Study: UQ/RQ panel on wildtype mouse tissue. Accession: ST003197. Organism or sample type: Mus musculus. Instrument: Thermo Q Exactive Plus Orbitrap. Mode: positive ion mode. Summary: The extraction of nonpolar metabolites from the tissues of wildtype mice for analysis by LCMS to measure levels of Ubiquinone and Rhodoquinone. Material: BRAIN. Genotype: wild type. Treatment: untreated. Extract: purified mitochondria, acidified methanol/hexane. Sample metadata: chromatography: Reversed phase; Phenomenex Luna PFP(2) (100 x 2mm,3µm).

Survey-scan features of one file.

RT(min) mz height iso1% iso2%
9.91 940.464 3.2e4 - -
9.91 795.603 2.8e4 - -
9.91 843.433 2.8e4 - -
9.92 826.700 2.4e4 - -
9.93 838.424 4.1e4 - -
9.93 878.408 2.4e4 - -
9.93 892.642 4.4e4 - -
9.93 908.614 4.1e4 - -
9.93 892.467 3.7e4 - -
9.93 937.445 3.4e4 57 -
9.93 861.538 4.1e4 - -
9.93 880.460 5.2e4 - -
9.93 764.747 3.8e4 - -
9.93 800.640 3.0e4 - -
9.93 914.593 2.5e4 - -
9.93 908.471 2.4e4 - -
9.94 846.447 3.0e4 - -
9.94 916.454 2.9e4 - -
9.94 886.428 2.4e4 - -
9.94 874.481 3.8e4 - -
9.94 745.580 3.4e4 - -
9.94 840.431 3.2e4 - -
9.94 804.453 3.0e4 - -
9.94 784.578 7.2e4 - -
9.95 903.573 4.7e4 - -
9.95 819.589 3.4e4 - -
9.95 759.556 3.3e4 - -
9.95 835.522 6.4e4 - -
9.95 781.579 3.5e4 - -
9.95 862.548 2.8e4 - -
9.95 908.647 4.2e4 - -
9.95 898.468 2.9e4 - -
9.95 932.476 2.4e4 - -
9.95 875.745 2.7e4 - -
9.95 832.240 2.3e4 - -
9.96 940.477 3.0e4 - -
9.96 830.424 2.5e4 - -
9.96 843.434 2.5e4 - -
9.96 772.609 2.5e4 - -
9.96 890.435 6.4e4 - -
9.96 880.606 4.2e4 - -
9.97 947.506 2.5e4 - -
9.97 841.433 2.3e4 - -
9.97 877.565 9.6e4 - -
9.97 857.425 3.8e4 - -
9.97 930.616 6.6e4 - -
9.97 847.448 2.7e4 - -
9.97 800.665 3.6e4 - -
9.97 785.592 2.3e4 - -
9.98 781.578 3.8e4 - -
9.98 822.448 3.7e4 - -
9.98 865.431 3.6e4 - -
9.98 949.531 3.4e4 - -
9.98 891.447 4.3e4 - -
9.98 822.621 3.6e4 - -
9.98 892.649 3.5e4 - -
9.98 946.517 2.4e4 - -
9.99 874.492 3.5e4 - -
9.99 795.602 2.4e4 - -
9.99 846.470 2.4e4 70 -
9.99 804.589 3.7e4 - -
9.99 878.583 4.6e4 - -
9.99 932.523 3.5e4 - -
9.99 869.445 2.5e4 - -
10.00 949.510 2.4e4 - -
10.00 861.557 5.0e4 - -
10.00 938.433 2.3e4 - -
10.00 893.474 2.7e4 70 -
10.00 886.416 2.7e4 - -
10.01 964.527 8.4e4 - -
10.01 944.529 6.1e4 - -
10.01 914.449 2.9e4 65 -
10.01 966.512 4.0e4 - -
10.01 918.550 3.9e4 - -
10.01 939.442 2.8e4 - -
10.01 871.429 2.7e4 - -
10.01 843.609 2.4e4 - -
10.01 922.722 6.8e4 54 -
10.01 855.578 4.5e4 - -
10.01 938.418 2.9e4 - -
10.01 843.597 2.6e4 - -
10.02 835.657 1.0e5 - -
10.02 883.540 9.2e4 - -
10.02 757.555 7.2e4 - -
10.02 946.563 3.6e4 - -
10.02 868.446 3.6e4 - -
10.02 936.590 2.8e4 - -
10.02 804.567 9.7e4 46 -
10.02 955.538 7.6e4 - -
10.02 818.589 7.5e4 52 -
10.02 902.483 4.4e4 - -
10.02 785.597 3.3e4 - -
10.02 854.430 2.6e4 - -
10.02 848.663 2.6e4 - -
10.02 957.551 2.5e4 - -
10.02 831.573 2.4e4 - -
10.02 913.600 7.2e4 - -
10.02 862.541 4.3e4 - -
10.02 824.544 4.3e4 - -
10.02 852.444 3.6e4 - -
10.02 784.482 1.0e5 51 -
10.02 903.473 8.4e4 - -
10.02 794.593 4.7e4 - -
10.02 971.470 2.8e4 - -
10.02 865.445 2.7e4 - -
10.02 954.422 2.4e4 - -
10.02 970.459 2.4e4 - -
10.03 907.527 9.6e4 - -
10.03 908.506 5.9e4 - -
10.03 948.740 2.6e4 - -
10.03 879.475 3.2e4 - -
10.03 794.477 2.8e4 - -
10.03 852.462 2.5e4 - -
10.03 753.583 7.1e4 - -
10.03 870.432 5.1e4 - -
10.03 823.666 3.9e4 - -
10.03 897.523 3.2e4 - -
10.03 869.464 2.3e4 - -
10.03 822.626 4.6e4 - -
10.03 956.545 4.4e4 - -
10.03 940.507 2.5e4 - -
10.04 784.583 1.1e5 - -
10.04 830.566 7.4e4 - -
10.04 854.576 8.8e4 - -
10.04 851.471 2.7e4 - -
10.04 839.680 2.3e4 - -
10.04 745.581 2.5e4 - -
10.04 914.586 2.4e4 - -
10.04 785.614 3.4e4 - -
10.05 794.606 6.3e4 - -
10.05 826.567 5.8e4 - -
10.05 619.309 2.4e4 - -
10.05 798.538 6.1e4 43 -
10.05 824.567 4.8e4 51 -
10.05 892.642 3.2e4 - -
10.05 831.548 2.8e4 - -
10.05 821.634 6.8e4 - -
10.05 856.514 3.7e4 - -
10.05 759.562 3.6e4 - -
10.05 853.647 2.3e4 - -
10.05 926.527 5.5e4 - -
10.05 745.591 3.1e4 - -
10.05 827.575 3.0e4 - -
10.05 795.611 2.5e4 - -
10.06 844.528 9.6e4 64 29
10.06 785.601 3.6e4 - -
10.06 759.557 3.6e4 - -
10.06 947.500 3.0e4 - -
10.06 764.232 2.3e4 - -
10.06 949.528 5.6e4 60 33
10.06 927.547 5.6e4 - -
10.06 870.442 3.4e4 - -
10.06 853.673 2.8e4 - -
10.06 874.480 4.9e4 60 -
10.06 897.481 4.8e4 61 -
10.06 851.486 3.8e4 - -
10.06 824.445 2.6e4 59 -
10.07 925.515 9.9e4 - -
10.07 818.446 3.3e4 - -
10.07 778.471 4.1e4 47 -
10.07 763.607 1.0e5 - -
10.07 908.620 4.1e4 - -
10.07 864.608 3.1e4 76 44
10.07 923.498 2.9e4 - -
10.07 886.572 6.2e4 - -
10.08 880.602 5.5e4 - -
10.08 821.453 2.9e4 - -
10.08 870.433 3.4e4 - -
10.08 798.581 4.7e4 - -
10.08 800.647 2.9e4 - -
10.09 864.427 4.6e4 - -
10.09 826.561 3.6e4 - -
10.09 785.593 2.6e4 - -
10.09 854.583 3.8e4 - -
10.10 804.457 5.1e4 - -
10.10 891.463 2.5e4 - -
10.10 935.544 2.4e4 - -
10.10 820.456 3.6e4 - -
10.10 818.423 4.0e4 - -
10.10 922.721 2.3e4 - -
10.10 779.586 2.3e4 - -
10.10 800.662 3.4e4 - -
10.10 846.468 2.6e4 - -
10.11 745.584 3.6e4 - -
10.11 856.426 2.3e4 - -
10.11 848.458 6.5e4 - -
10.11 908.613 4.1e4 - -
10.11 865.429 3.2e4 - -
10.11 931.581 2.6e4 - -
10.11 800.643 3.3e4 - -
10.11 966.488 2.6e4 - -
10.11 843.435 2.5e4 - -
10.12 717.540 2.3e4 - -
10.12 794.592 7.9e4 37 -
10.12 869.447 2.6e4 - -
10.13 838.418 3.5e4 - -
10.13 849.460 3.9e4 - -
10.13 840.428 3.2e4 - -
10.14 884.534 4.3e4 - -
10.14 753.560 3.4e4 - -
10.14 864.610 2.8e4 - -
10.14 834.239 2.4e4 - -
10.14 819.602 3.0e4 - -
10.15 798.596 4.8e4 - -
10.15 944.479 3.5e4 - -
10.15 913.603 4.8e4 - -
10.15 892.645 3.4e4 - -
10.15 819.592 2.5e4 - -
10.15 824.462 2.4e4 - -
10.15 800.659 3.5e4 - -
10.16 785.601 3.3e4 - -
10.16 966.481 2.6e4 - -
10.16 717.533 2.5e4 - -
10.16 753.563 3.5e4 - -
10.16 868.452 2.7e4 - -
10.16 846.471 2.3e4 85 -
10.17 880.474 6.5e4 - -
10.17 822.452 3.1e4 - -
10.17 755.577 3.9e4 - -
10.17 849.454 3.7e4 - -
10.17 795.595 3.1e4 - -
10.18 748.309 3.7e4 - -
10.18 897.479 2.8e4 - -
10.18 939.459 3.0e4 - -
10.18 908.642 4.8e4 - -
10.19 748.245 4.6e4 - -
10.19 717.533 3.3e4 - -
10.19 779.582 2.7e4 - -
10.19 864.609 2.6e4 - -
10.19 733.628 3.3e4 - -
10.20 875.490 3.0e4 - -
10.20 865.430 2.5e4 - -
10.20 819.601 3.0e4 - -
10.21 834.260 2.9e4 - -
10.21 908.639 4.6e4 - -
10.21 868.450 2.6e4 - -
10.21 861.535 2.9e4 - -
10.21 795.592 2.6e4 - -
10.22 753.576 3.2e4 - -
10.22 748.310 4.1e4 - -
10.22 884.550 3.2e4 - -
10.22 733.628 3.1e4 - -
10.22 759.577 4.1e4 - -
10.22 800.643 3.2e4 - -
10.22 773.598 2.3e4 - -
10.23 730.575 5.4e4 - -
10.23 965.480 2.7e4 89 -
10.23 798.583 4.1e4 - -
10.23 828.568 9.1e4 - -
10.24 880.503 5.2e4 - -
10.24 870.453 2.4e4 - -
10.24 843.434 3.4e4 - -
10.24 862.622 2.4e4 - -
10.25 795.595 2.9e4 - -
10.26 733.627 3.2e4 - -
10.26 753.572 3.2e4 - -
10.26 872.714 2.6e4 - -
10.26 864.607 2.5e4 - -
10.26 608.512 7.4e4 - -
10.26 880.475 6.8e4 - -
10.26 773.614 2.8e4 - -
10.26 908.612 3.6e4 - -
10.27 804.596 2.7e4 - -
10.27 884.543 3.3e4 - -
10.27 892.635 2.9e4 - -
10.27 834.259 2.7e4 - -
10.27 852.539 2.5e4 - -
10.27 965.485 2.4e4 - -
10.27 890.460 2.3e4 - -
10.27 785.599 4.1e4 - -
10.28 762.486 4.2e4 - -
10.28 870.440 2.7e4 - -
10.28 800.653 3.3e4 - -
10.28 892.651 2.9e4 - -
10.28 795.596 2.8e4 - -
10.28 749.754 2.3e4 - -
10.29 708.502 2.5e4 - -
10.29 875.740 3.9e4 - -
10.29 772.601 4.0e4 - -
10.29 748.245 4.7e4 79 -
10.30 691.513 3.6e4 - -
10.30 753.563 2.7e4 - -
10.30 788.506 8.8e4 - -
10.30 864.622 2.7e4 - -
10.31 880.502 5.8e4 - -
10.31 913.570 3.5e4 - -
10.31 908.645 3.6e4 - -
10.31 872.715 2.4e4 - -
10.31 748.809 5.1e4 - -
10.32 773.596 2.5e4 - -
10.32 875.480 2.5e4 - -
10.32 749.811 2.8e4 - -
10.32 843.445 2.4e4 - -
10.33 753.572 3.6e4 - -
10.33 804.574 3.2e4 - -
10.33 798.551 4.1e4 - -
10.33 908.613 3.6e4 - -
10.33 805.433 4.3e4 - -
10.33 868.446 2.6e4 - -
10.34 798.570 3.9e4 - -
10.34 800.639 3.2e4 - -
10.34 844.445 2.9e4 - -
10.35 828.567 1.0e5 - -
10.35 690.506 7.4e4 - -
10.35 854.588 4.7e4 - -
10.35 886.544 8.0e4 - -
10.35 708.501 2.3e4 - -
10.36 864.617 2.4e4 - -
10.36 804.570 3.5e4 - -
10.36 864.424 2.9e4 - -
10.36 908.648 3.9e4 - -
10.36 945.487 2.3e4 - -
10.37 861.555 3.7e4 - -
10.37 804.593 3.8e4 - -
10.38 732.597 8.1e4 39 -
10.38 868.465 2.4e4 - -
10.38 748.310 3.8e4 51 -
10.38 864.450 2.4e4 - -
10.38 748.246 4.8e4 - -
10.38 819.610 2.5e4 - -
10.39 884.533 4.1e4 - -
10.39 800.654 3.4e4 - -
10.40 748.811 3.9e4 - -
10.40 844.440 2.9e4 - -
10.40 749.251 2.5e4 - -
10.41 804.573 3.4e4 - -
10.41 965.486 2.6e4 - -
10.41 864.450 2.9e4 - -
10.41 939.466 2.8e4 86 -
10.42 944.484 3.7e4 - -
10.42 831.463 2.7e4 - -
10.42 828.571 7.4e4 - -
10.43 819.597 2.7e4 - -
10.43 864.614 2.3e4 - -
10.43 789.522 4.4e4 - -
10.44 851.488 2.9e4 - -
10.44 868.447 2.8e4 - -
10.44 844.465 2.3e4 - -
10.44 842.571 3.5e4 - -
10.44 834.257 3.0e4 - -
10.44 844.447 2.7e4 - -
10.44 798.559 3.7e4 - -
10.44 870.436 2.6e4 - -
10.44 753.575 2.6e4 - -
10.44 826.553 2.4e4 - -
10.45 949.512 2.4e4 - -
10.45 773.612 3.2e4 - -
10.45 927.525 2.6e4 - -
10.45 875.477 3.0e4 - -
10.46 800.639 2.7e4 - -
10.46 864.628 2.3e4 - -
10.46 789.512 4.0e4 - -
10.47 772.511 4.0e4 - -
10.47 863.564 4.5e4 - -
10.47 908.645 4.2e4 - -
10.47 634.531 3.0e4 41 -
10.48 800.647 3.2e4 - -
10.48 773.594 3.4e4 - -
10.48 733.559 2.7e4 - -
10.48 897.481 2.4e4 - -
10.48 748.245 4.1e4 - -
10.49 939.468 2.7e4 - -
10.49 868.466 2.3e4 - -
10.49 772.512 4.5e4 - -
10.49 834.246 3.1e4 - -
10.49 745.588 3.0e4 - -
10.50 748.310 3.2e4 112 -
10.50 870.434 2.5e4 - -
10.50 745.579 3.2e4 - -
10.50 828.546 7.9e4 - -
10.50 805.453 2.7e4 - -
10.51 822.630 3.5e4 - -
10.51 708.498 2.6e4 - -
10.51 886.545 7.6e4 - -
10.51 913.601 4.3e4 - -
10.52 849.462 2.3e4 - -
10.52 855.576 2.3e4 - -
10.52 753.564 3.0e4 - -
10.53 757.557 2.6e4 - -
10.53 773.610 3.4e4 - -
10.53 926.528 2.7e4 - -
10.53 939.457 2.4e4 - -
10.54 834.239 2.6e4 - -
10.55 830.563 2.3e4 - -
10.56 857.515 2.2e4 - -
10.56 828.546 6.9e4 - -
10.57 633.523 6.6e4 - -
10.57 798.532 4.2e4 - -
10.57 773.609 3.6e4 - -
10.58 856.500 3.9e4 40 -
10.58 835.627 6.8e4 - -
10.58 878.585 3.7e4 - -
10.59 826.562 3.3e4 45 -
10.59 759.624 2.7e4 - -
10.60 907.627 9.2e4 - -
10.60 891.641 3.0e4 - -
10.60 748.309 2.9e4 - -
10.60 822.622 4.4e4 - -
10.60 890.609 6.2e4 - -
10.61 856.495 3.4e4 - -
